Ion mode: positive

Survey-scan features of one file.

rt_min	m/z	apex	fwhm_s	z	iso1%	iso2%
17.30	543.452	2.4e1	3	-	-	-
17.30	720.543	2.0e1	5	-	-	-
17.30	497.499	1.5e1	3	-	-	-
17.31	601.539	4.9e1	6	-	-	-
17.31	561.517	4.1e1	6	-	-	-
17.31	720.701	4.0e1	4	-	-	-
17.31	684.631	3.8e1	3	-	-	-
17.31	558.503	2.5e1	4	-	-	-
17.31	507.474	2.3e1	6	-	-	-
17.31	355.287	2.1e1	10	-	-	-
17.31	500.520	1.5e1	7	-	-	-
17.31	466.445	1.4e1	3	-	-	-
17.32	683.640	3.6e1	4	-	-	-
17.32	313.238	3.2e1	9	-	-	-
17.32	521.485	2.4e1	12	-	-	-
17.32	619.459	2.0e1	7	-	-	-
17.32	305.165	1.4e1	4	-	-	-
17.32	498.402	1.1e1	10	-	-	-
17.33	645.610	4.6e1	3	-	-	-
17.33	399.318	3.7e1	3	-	-	-
17.33	691.525	3.1e1	8	-	-	-
17.33	701.664	3.0e1	7	-	-	-
17.33	496.482	2.9e1	4	-	-	-
17.33	768.727	1.7e1	6	-	-	-
17.33	601.551	4.0e1	5	-	-	-
17.33	597.513	2.0e1	5	-	-	-
17.33	770.740	1.9e1	5	-	-	-
17.34	625.641	4.1e1	4	-	-	-
17.34	512.528	3.7e1	3	-	-	-
17.34	459.333	2.3e1	5	-	-	-
17.35	524.525	5.0e1	7	-	-	-
17.35	563.539	4.8e1	4	-	-	-
17.35	560.518	4.3e1	8	-	-	-
17.35	313.244	3.4e1	11	-	-	-
17.35	569.587	3.0e1	13	-	-	-
17.35	525.521	3.0e1	6	-	-	-
17.35	653.682	2.5e1	3	-	-	-
17.35	693.484	1.8e1	6	-	-	-
17.36	575.533	4.8e1	21	-	-	-
17.36	671.627	3.6e1	4	-	-	-
17.36	545.487	2.8e1	5	-	-	-
17.36	541.550	2.7e1	8	-	-	-
17.36	129.991	2.7e1	8	-	-	-
17.36	533.491	2.3e1	7	-	-	-
17.36	507.460	2.1e1	4	-	-	-
17.36	555.451	2.0e1	6	-	-	-
17.36	465.409	2.0e1	4	-	-	-
17.36	769.719	1.6e1	3	-	-	-
17.36	402.291	1.3e1	4	-	-	-
17.36	215.129	1.2e1	4	-	-	-
17.36	456.454	9.1e0	3	-	-	-
17.37	656.615	4.1e1	4	-	-	-
17.37	673.646	4.1e1	7	-	-	-
17.37	710.694	4.0e1	4	-	-	-
17.37	726.690	3.1e1	3	-	-	-
17.37	520.492	2.9e1	10	-	-	-
17.37	557.479	2.9e1	4	-	-	-
17.37	570.481	2.9e1	5	-	-	-
17.37	834.650	1.1e1	4	-	-	-
17.38	684.639	4.9e1	5	-	-	-
17.38	742.504	2.5e1	4	-	-	-
17.38	415.303	2.1e1	4	-	-	-
17.38	492.455	2.0e1	5	-	-	-
17.38	571.615	1.8e1	3	-	-	-
17.38	149.937	1.0e1	7	-	-	-
17.39	540.554	4.8e1	3	-	-	-
17.39	766.724	2.2e1	5	-	-	-
17.39	529.435	2.1e1	5	-	-	-
17.39	170.104	1.5e1	3	-	-	-
17.39	765.757	1.4e1	4	-	-	-
17.39	536.524	5.1e1	8	-	-	-
17.39	567.574	4.5e1	6	-	-	-
17.39	522.511	4.4e1	7	-	-	-
17.39	385.300	3.6e1	9	-	-	-
17.39	519.470	2.8e1	12	-	-	-
17.39	509.489	2.3e1	4	-	-	-
17.39	558.512	2.1e1	6	-	-	-
17.39	438.390	1.5e1	5	-	-	-
17.39	477.413	1.2e1	4	-	-	-
17.40	647.616	5.0e1	4	-	-	-
17.40	522.502	4.8e1	9	-	-	-
17.40	496.490	3.4e1	13	-	-	-
17.40	391.297	2.9e1	5	-	-	-
17.40	339.350	2.6e1	4	-	-	-
17.40	491.436	1.8e1	7	-	-	-
17.40	226.958	1.7e1	4	-	-	-
17.41	655.588	4.7e1	8	-	-	-
17.41	685.456	3.3e1	3	-	-	-
17.41	559.504	3.2e1	14	-	-	-
17.41	508.489	2.7e1	4	-	-	-
17.41	585.615	1.8e1	6	-	-	-
17.41	514.541	1.7e1	6	-	-	-
17.42	571.487	3.3e1	9	-	-	-
17.42	102.092	2.7e1	17	-	-	-
17.42	528.431	2.5e1	5	-	-	-
17.42	112.088	2.4e1	11	-	-	-
17.42	598.640	2.3e1	7	-	-	-
17.42	686.445	2.3e1	4	-	-	-
17.42	480.448	1.8e1	7	-	-	-
17.42	500.523	1.6e1	3	-	-	-
